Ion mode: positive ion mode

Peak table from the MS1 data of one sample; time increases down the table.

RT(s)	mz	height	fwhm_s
205	245.077	2.9e5	53
205	186.089	1.2e5	30
205	463.049	1.1e5	26
205	114.068	9.1e4	15
205	158.045	5.3e4	8
205	763.595	5.3e4	9
205	455.131	4.5e4	9
206	271.074	2.9e5	26
206	289.072	2.7e5	17
206	426.104	1.0e5	23
206	185.101	9.7e4	20
206	145.061	6.1e4	26
206	116.143	4.4e4	14
208	128.090	1.6e5	15
208	168.066	1.6e5	24
208	268.129	1.0e5	32
208	359.108	9.5e4	33
208	187.096	9.1e4	36
208	176.092	8.8e4	33
208	565.166	7.8e4	17
208	176.139	7.4e4	15
208	113.075	5.7e4	6
208	129.066	5.6e4	21
209	174.076	1.7e5	47
209	340.104	1.3e5	35
209	131.034	9.0e4	12
209	123.092	6.1e4	18
209	184.060	5.2e4	8
209	140.034	5.2e4	8
209	132.102	5.1e4	32
211	180.077	2.0e5	26
211	150.113	1.8e5	17
211	241.154	7.9e4	128
213	156.066	7.4e4	75
213	99.055	7.2e4	51
213	125.090	6.0e4	20
213	280.136	6.0e4	21
213	384.771	5.7e4	14
214	835.601	5.2e4	11
214	128.071	5.2e4	11
214	158.081	4.9e4	21
216	186.076	3.0e5	57
216	366.120	2.4e5	40
216	515.079	2.0e5	99
216	150.076	1.9e5	27
216	283.274	1.9e5	46
216	243.097	1.5e5	45
216	392.129	1.4e5	27
216	686.191	9.2e4	26
216	233.157	8.8e4	21
216	213.123	6.5e4	35
216	203.066	6.3e4	18
216	375.120	6.0e4	8
216	273.119	5.7e4	9
216	212.164	5.5e4	8
216	753.560	5.2e4	18
217	155.045	3.7e5	76
217	394.115	8.5e4	31
217	234.133	8.0e4	24
217	284.294	6.1e4	20
219	197.056	1.6e5	24
220	230.066	1.3e5	55
220	250.092	1.0e5	35
220	249.108	9.4e4	37
220	114.055	5.4e4	30
220	514.083	5.3e4	17
220	168.085	4.6e4	12
222	215.066	2.0e5	42
222	290.106	5.7e4	9
222	163.133	5.6e4	24
222	318.129	5.4e4	14
223	252.107	3.6e5	25
223	181.084	1.9e5	46
223	393.131	8.4e4	37
225	180.078	4.2e5	23
225	180.097	2.6e5	21
225	337.128	1.2e5	33
225	180.100	9.7e4	34
225	123.100	8.4e4	62
225	200.055	4.8e4	10
226	477.044	1.3e5	48
226	249.071	1.1e5	24
226	574.178	8.3e4	11
226	217.064	8.2e4	26
226	180.072	7.9e4	20
226	509.129	6.7e4	27
226	442.099	6.4e4	24
228	284.060	2.0e5	45
228	664.209	1.2e5	27
228	226.118	1.1e5	31
228	633.187	5.6e4	11
228	228.232	5.6e4	24
228	93.021	5.6e4	31
229	272.076	7.0e4	47
229	631.187	6.5e4	12
229	163.079	6.4e4	17
229	415.211	5.0e4	12
229	495.131	4.2e4	7
231	180.095	3.9e5	42
231	72.044	2.0e5	23
231	180.023	1.8e5	27
231	233.046	1.5e5	43
231	86.060	6.1e4	24
231	193.002	5.4e4	16
232	632.183	2.3e5	31
232	643.163	1.1e5	39
232	74.060	9.6e4	57
232	672.176	7.9e4	22
232	531.053	7.8e4	63
232	488.178	7.7e4	24
232	279.058	7.7e4	24
232	371.315	7.7e4	15
232	949.164	7.6e4	22
232	158.094	7.0e4	7
232	185.105	6.6e4	13
234	439.108	3.7e5	63
234	356.135	1.9e5	18
234	126.055	9.7e4	48
234	506.171	9.5e4	39
234	343.077	9.0e4	28
234	200.092	8.4e4	21
234	287.056	7.2e4	36
234	658.181	7.0e4	27
234	569.163	7.0e4	21
234	368.135	6.9e4	15
234	121.076	5.0e4	21
235	180.093	3.5e5	22
235	494.100	3.1e5	49
235	650.194	2.0e5	27
235	180.149	1.8e5	27
235	504.173	1.2e5	54
235	84.044	9.7e4	89
235	572.162	9.6e4	33
235	837.617	7.1e4	18
235	590.173	6.2e4	12
237	220.081	2.7e5	40
237	139.087	1.6e5	34
237	675.188	1.3e5	48
237	339.128	7.6e4	27
237	224.128	7.1e4	47
237	496.146	4.6e4	22
238	136.062	4.2e5	25
238	206.083	9.7e4	40
238	216.087	6.2e4	18
238	290.123	5.7e4	9
238	473.139	5.5e4	13
240	460.074	1.4e5	57
240	646.180	9.9e4	31
240	486.089	8.3e4	13
240	544.168	7.6e4	24
240	473.264	6.9e4	48
240	780.551	5.4e4	15
241	287.087	2.8e5	36
241	386.074	2.1e5	49
241	144.079	1.9e5	16
241	180.024	1.4e5	34
241	216.098	1.3e5	43
241	88.039	1.0e5	51
241	301.119	9.1e4	10
241	542.153	9.1e4	42
241	574.177	7.9e4	7
241	212.164	5.4e4	19
242	138.056	1.8e5	28
242	421.077	1.3e5	37
242	352.134	6.2e4	19
244	200.075	1.8e5	25
244	180.151	1.5e5	42
244	143.076	1.4e5	19
244	344.116	1.3e5	79
244	674.173	1.2e5	13
244	403.044	1.1e5	30
244	84.508	8.3e4	19
244	656.164	8.2e4	12
244	425.093	5.1e4	10
245	347.077	2.4e5	82
245	214.119	1.6e5	28
245	481.194	1.3e5	24
247	388.073	1.3e5	30
247	218.102	9.8e4	58
247	495.102	8.8e4	34
247	508.117	7.6e4	22
248	492.100	4.3e5	48
248	167.045	3.9e5	19
248	184.108	3.8e5	30
248	137.035	3.5e5	24
248	509.071	2.6e5	43
248	72.044	2.1e5	19
248	420.094	1.9e5	42
248	189.039	1.8e5	84
248	423.141	1.7e5	24
248	143.034	1.4e5	49
248	530.079	1.4e5	19
248	213.087	1.3e5	76
248	180.097	1.2e5	15
248	200.103	1.2e5	22
248	497.142	1.2e5	31
248	600.240	1.2e5	25
248	443.110	1.2e5	24
248	343.048	1.1e5	24
248	488.105	1.1e5	39
